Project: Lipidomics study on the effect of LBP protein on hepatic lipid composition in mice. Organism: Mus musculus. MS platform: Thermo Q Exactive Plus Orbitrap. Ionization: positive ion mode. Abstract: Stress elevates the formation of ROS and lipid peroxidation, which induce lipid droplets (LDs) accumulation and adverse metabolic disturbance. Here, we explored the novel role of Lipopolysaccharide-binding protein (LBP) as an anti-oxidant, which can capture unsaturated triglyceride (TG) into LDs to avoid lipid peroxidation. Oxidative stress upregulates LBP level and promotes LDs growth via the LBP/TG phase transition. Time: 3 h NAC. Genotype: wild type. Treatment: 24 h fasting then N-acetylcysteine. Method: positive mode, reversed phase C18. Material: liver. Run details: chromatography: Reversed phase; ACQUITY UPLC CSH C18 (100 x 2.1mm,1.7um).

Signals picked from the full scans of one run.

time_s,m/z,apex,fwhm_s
705,682.5770,1.2e6,5
705,563.4426,1.1e6,6
705,798.5993,1.1e6,8
705,267.2103,9.0e5,10
705,409.3092,8.4e5,5
705,664.6231,7.6e5,6
706,648.5197,1.2e7,6
706,625.4437,1.0e7,6
706,1227.8973,3.7e6,5
706,704.5848,2.1e6,10
706,828.6463,1.8e6,14
706,1222.9418,1.7e6,5
706,641.4178,1.7e6,6
706,856.6779,9.0e5,8
707,730.5737,7.4e6,9
707,632.5975,5.6e6,6
707,802.5709,2.1e6,5
707,690.5660,2.1e6,6
707,654.5784,2.0e6,5
707,614.5871,2.0e6,5
707,827.6706,1.5e6,8
709,770.6492,2.9e6,6
709,719.5582,2.5e6,9
709,740.6180,2.4e6,5
709,654.6037,1.3e6,6
709,606.5814,1.2e6,5
709,1498.9352,8.0e5,6
710,591.4953,9.4e6,5
710,838.6289,1.8e6,12
710,822.6320,1.6e6,4
710,603.5339,1.1e6,4
710,651.5327,1.0e6,4
711,646.5774,2.9e6,6
711,551.5024,2.5e6,5
711,1404.1689,2.4e6,5
711,629.5478,2.2e6,5
711,587.5434,1.3e6,12
711,706.5757,1.1e6,6
711,607.4703,7.6e5,7
712,203.6681,1.3e7,6
712,814.5947,7.0e6,5
712,851.6373,5.7e6,6
712,813.2582,1.9e6,9
714,203.4236,1.5e7,6
714,203.6742,7.6e6,6
714,852.6814,2.1e6,7
715,1600.3435,7.3e6,6
715,586.5405,3.6e6,10
716,842.6620,4.2e6,11
716,742.6340,3.7e6,7
717,819.6932,1.2e7,7
717,683.4998,5.2e6,6
717,892.6776,5.2e6,7
717,361.2727,5.2e6,7
717,1574.3279,3.7e6,4
717,627.5336,3.2e6,8
717,732.5887,3.2e6,8
717,287.2362,3.0e6,6
717,1262.0469,1.7e6,6
717,764.6396,1.3e6,22
717,808.6223,9.2e5,7
718,782.6050,1.3e7,7
718,301.2244,2.0e6,8
718,825.6215,2.0e6,9
718,601.5188,8.5e5,37
720,577.5176,1.4e7,7
720,313.2729,1.1e7,7
720,633.4846,7.4e6,6
720,716.5815,5.1e6,6
720,1212.0329,4.7e6,5
720,714.6021,4.5e6,7
720,595.5293,4.0e6,6
720,653.5715,2.2e6,3
720,742.5973,1.1e6,6
720,551.4811,1.1e6,10
721,866.6614,8.2e6,7
721,756.5887,6.3e6,6
721,1238.0476,6.2e6,8
721,808.6636,2.1e6,10
721,693.5638,1.7e6,6
722,839.7003,3.1e6,6
722,876.7987,2.7e6,20
722,872.7692,1.9e6,26
722,875.7877,1.8e6,19
722,728.5813,1.6e6,5
722,898.7834,1.3e6,27
722,666.5667,1.2e6,6
722,635.5441,9.9e5,33
722,746.5662,8.1e5,6
722,799.6672,7.7e5,14
723,621.5451,1.2e7,6
723,1264.0633,1.2e7,6
723,541.4609,2.6e6,11
723,688.6110,2.1e6,6
723,782.6490,1.4e6,7
723,744.5529,1.2e6,17
723,1163.8123,9.2e5,6
723,524.4536,9.1e5,11
723,1259.1061,9.0e5,5
723,267.2100,8.0e5,11
723,638.8694,7.6e5,4
724,552.5702,2.1e6,6
724,762.6331,1.4e6,7
724,569.4920,1.2e6,11
724,582.5809,1.0e6,5
727,771.6364,2.9e6,7
728,868.6762,3.0e6,9
728,641.5117,8.2e5,19
729,700.5867,2.3e6,6
729,740.5819,2.0e6,5
729,652.6228,1.5e6,5
729,365.3041,1.3e6,7
729,838.6678,1.2e6,6
729,610.6135,8.7e5,5
729,832.5822,7.7e5,22
731,712.6084,2.5e6,6
732,758.6046,1.2e7,6
732,642.5792,9.7e6,6
732,629.5502,7.0e6,5
732,621.5453,6.9e6,5
732,685.5166,6.0e6,7
732,842.6612,5.7e6,7
732,647.5596,4.7e6,5
732,748.5835,4.3e6,6
732,367.3198,4.0e6,5
732,1290.0770,3.4e6,7
732,692.6182,2.9e6,7
732,692.5817,2.9e6,11
732,263.2363,1.6e6,6
732,900.7995,1.6e6,27
732,745.6214,1.6e6,5
732,806.6052,1.5e6,6
732,874.6665,1.3e6,7
732,639.5105,1.2e6,6
732,707.7013,1.1e6,6
732,769.5558,1.1e6,22
732,721.7170,1.1e6,7
732,796.5819,1.1e6,7
732,1208.8026,8.9e5,29
732,924.7267,8.1e5,12
732,944.7525,8.0e5,18
732,411.3976,7.7e5,6
733,566.5496,8.2e6,6
733,874.7832,2.8e6,19
733,274.2734,1.9e6,35
733,1263.1151,1.6e6,7
733,738.6239,1.2e6,7
733,667.6698,1.1e6,7
733,873.7721,1.1e6,29
733,466.4975,9.4e5,6
733,428.4243,8.4e5,8
733,684.5544,8.1e5,18
733,611.6104,7.5e5,7
734,616.5637,1.1e7,6
734,506.4713,6.6e6,6
734,1237.0977,2.7e6,6
734,666.5652,2.2e6,6
734,788.6132,1.4e6,37
734,882.6584,8.6e5,6
735,285.2206,6.9e6,7
735,695.7013,3.0e6,6
735,800.6146,2.3e6,8
735,681.6864,2.0e6,7
735,632.5363,1.3e6,5
735,850.6302,1.2e6,5
735,269.2103,7.8e5,28
736,832.6618,1.5e7,6
736,792.6693,9.1e6,6
736,718.5975,7.5e6,6
736,902.6977,1.4e6,9
736,855.7381,1.1e6,5
736,848.6365,1.0e6,5
737,746.6299,2.9e6,7
737,1008.7516,1.0e6,9
737,723.5527,1.0e6,5
739,1289.1271,2.0e6,6
739,638.6060,1.4e6,7
739,676.5874,1.0e6,5
740,747.7328,1.3e7,6
740,806.6465,1.1e7,6
740,766.6540,8.5e6,6
740,733.7174,8.0e6,6
740,1314.1996,5.7e6,5
740,691.6715,5.4e6,6
740,690.6501,5.0e6,6
740,684.5693,3.7e6,8
740,1292.2171,3.2e6,5
740,719.7014,2.7e6,6
740,604.6018,2.4e6,6
740,690.6022,2.3e6,18
740,704.6657,2.2e6,6
740,824.6149,2.2e6,6
740,610.5919,1.3e6,5
740,794.6045,8.3e5,5
740,904.8286,7.6e5,25
741,789.6825,9.7e6,8
741,688.5855,5.1e6,6
741,876.6826,2.2e6,12
741,693.5383,1.1e6,8
741,1288.1839,9.1e5,5
741,822.6209,8.1e5,5
743,602.5867,8.5e6,6
743,721.7165,1.6e6,6
743,707.7018,1.3e6,6
743,664.6341,9.2e5,6
744,668.6539,7.0e6,7
744,642.5797,6.7e6,6
745,900.7261,1.4e6,15
746,960.7326,1.3e7,5
746,669.5429,7.4e6,5
746,742.5973,3.3e6,5
746,849.6812,2.7e6,6
746,858.6366,2.0e6,6
746,982.7156,1.9e6,5
746,685.5164,1.9e6,4
746,926.7435,1.7e6,13
746,928.7573,1.6e6,28
746,213.1634,1.4e6,6
746,770.6280,1.3e6,5
746,692.6162,1.0e6,6
746,804.6459,9.7e5,7
746,201.1634,9.5e5,6
746,859.7264,8.5e5,9
746,523.4499,8.3e5,10
748,992.7593,1.2e6,5
748,800.6534,9.7e5,12
748,860.7309,9.1e5,8
748,1074.7714,8.6e5,9
749,855.6908,1.6e6,5
749,301.2236,8.7e5,13
750,1602.3595,1.2e7,5
750,200.4177,1.0e7,8
750,200.4237,5.5e6,8
750,839.6382,5.5e6,8
750,200.6683,5.0e6,8
750,676.5862,4.8e6,5
750,1624.3426,2.8e6,5
750,200.6743,2.7e6,8
750,1224.0005,2.0e6,7
750,801.2529,1.1e6,5
750,802.0912,1.1e6,7
750,1624.8417,1.0e6,5
750,824.1685,9.8e5,8
750,783.6741,7.9e5,5
752,626.5708,2.2e6,8
752,832.6194,1.8e6,8
752,1432.2000,8.2e5,5
753,891.6501,1.3e6,12
754,776.6517,1.2e7,7
754,652.5874,5.2e6,7
754,908.6747,1.7e6,6
754,1177.8254,1.4e6,7
754,631.5275,1.3e6,8
754,831.6932,1.2e6,10
756,878.6977,3.8e6,7
756,657.5422,2.6e6,6
756,716.6184,2.2e6,7
756,672.5930,1.2e6,7
756,836.6584,1.1e6,6
756,798.6324,1.1e6,7
756,796.6652,8.4e5,6
756,678.6030,8.1e5,11
756,622.6129,7.8e5,6
757,860.2679,5.9e6,6
757,859.2496,4.5e6,6
757,873.2657,2.4e6,6
757,648.5926,8.6e5,4
759,596.5971,2.3e6,7
759,213.1634,1.6e6,7
759,858.6583,1.1e6,6
759,201.1635,1.1e6,7
759,549.4657,1.1e6,6
761,666.6392,7.7e6,6
761,852.6825,5.0e6,6
761,688.6207,2.7e6,6
761,846.7021,1.6e6,7
761,1136.8017,1.5e6,7
761,798.6798,1.3e6,6
761,714.6029,1.0e6,6
762,680.5824,3.6e6,6
762,708.6132,1.8e6,6
762,904.8286,9.6e5,25
762,901.8028,9.6e5,13
762,903.8183,9.4e5,20
762,926.8147,7.8e5,5
764,690.6024,5.2e6,7
764,735.7331,4.5e6,7
764,648.6287,3.9e6,7
764,721.7176,3.2e6,5
764,678.6505,2.2e6,7
764,695.5584,2.2e6,7
764,672.5681,1.4e6,7
764,918.6925,1.4e6,7
764,692.6655,1.3e6,5
764,679.6713,1.3e6,5
764,766.6543,1.2e6,14
764,760.6428,1.0e6,7
764,707.7023,1.0e6,8
764,759.6389,9.2e5,5
764,856.6754,9.1e5,7
764,662.6057,7.8e5,7
765,652.5875,4.5e6,7
765,640.6232,3.4e6,7
765,657.5449,2.3e6,7
765,706.5978,1.9e6,7
765,834.6362,1.5e6,11
765,734.6289,1.1e6,8
765,794.6871,8.1e5,12
766,669.5428,1.2e6,7
768,590.5864,7.8e6,7
768,692.5818,7.4e6,7
768,630.5792,7.4e6,7
768,267.2102,7.1e6,7
768,697.5371,2.0e6,7
768,709.7173,1.7e6,7
768,744.5903,1.3e6,5
768,695.7017,1.2e6,7
768,762.6598,9.6e5,7
769,720.6129,4.3e6,7
769,652.6343,8.1e5,7
770,746.6290,2.7e6,7
770,932.7877,1.3e6,20
770,909.7128,1.2e6,14
772,820.6619,1.5e7,6
772,631.4929,1.3e7,5
772,718.5972,6.8e6,7
772,653.4743,3.9e6,7
772,676.5510,3.6e6,5
772,808.6178,3.5e6,6
772,758.6052,2.5e6,11
772,660.6285,2.3e6,5
772,732.6146,1.6e6,6
772,860.7070,1.6e6,7
772,854.6944,1.5e6,17
772,836.6376,1.2e6,5
772,723.5529,1.1e6,7
773,780.6695,9.2e6,6
773,830.7074,6.3e6,5
773,844.6769,4.2e6,8
773,828.6809,3.8e6,7
773,580.5652,1.7e6,7
773,1151.8051,8.4e5,5
774,803.6985,1.2e7,8
774,682.6348,4.7e6,7
774,255.2102,1.2e6,5
774,721.7167,1.2e6,7
774,756.6134,1.0e6,8
774,678.6506,8.2e5,5
776,616.6025,1.0e7,5
776,656.5941,7.9e6,5
776,818.6614,2.8e6,6
776,735.7323,1.9e6,7
776,870.6909,1.4e6,9
776,734.6051,1.2e6,6
776,1253.1308,1.1e6,5
776,603.5323,9.5e5,6
776,369.3506,7.7e5,14
777,579.5334,1.2e7,6
777,1216.0639,1.1e7,6
777,841.7139,9.3e6,8
777,996.7304,4.0e6,5
777,956.7365,1.8e6,6
777,650.6428,1.3e6,5
777,687.5135,1.0e6,5
777,674.6076,9.9e5,5
777,792.6690,8.7e5,9
777,934.7458,8.7e5,9
777,958.7450,7.5e5,14
778,635.5005,5.2e6,6
778,904.7568,3.1e6,17
778,313.2727,2.2e6,6
778,876.7266,1.4e6,8
778,597.5453,9.1e5,5
780,760.6202,4.2e6,10
780,808.6453,2.2e6,6
780,1242.0765,8.4e5,12
780,908.7355,7.6e5,13
781,853.6540,5.1e6,8
781,816.6287,3.7e6,6
781,847.7226,3.1e6,6
781,1434.2175,3.0e6,5
781,1653.3769,2.3e6,5
781,815.2727,1.7e6,6
781,816.8178,1.6e6,5
781,301.2294,1.6e6,8
781,645.4871,1.0e6,6
782,203.9215,1.5e7,6
782,1630.3904,1.4e7,5
782,749.5465,1.2e7,9
782,203.9276,8.1e6,6
782,204.1721,7.6e6,8
782,894.6928,6.5e6,8
782,204.1783,4.2e6,6
782,765.5221,3.5e6,8
782,771.6038,2.2e6,12
782,816.7736,2.2e6,8
782,810.6395,1.5e6,8
782,1652.3731,1.4e6,8
782,577.4229,1.3e6,6
782,1245.0247,1.2e6,6
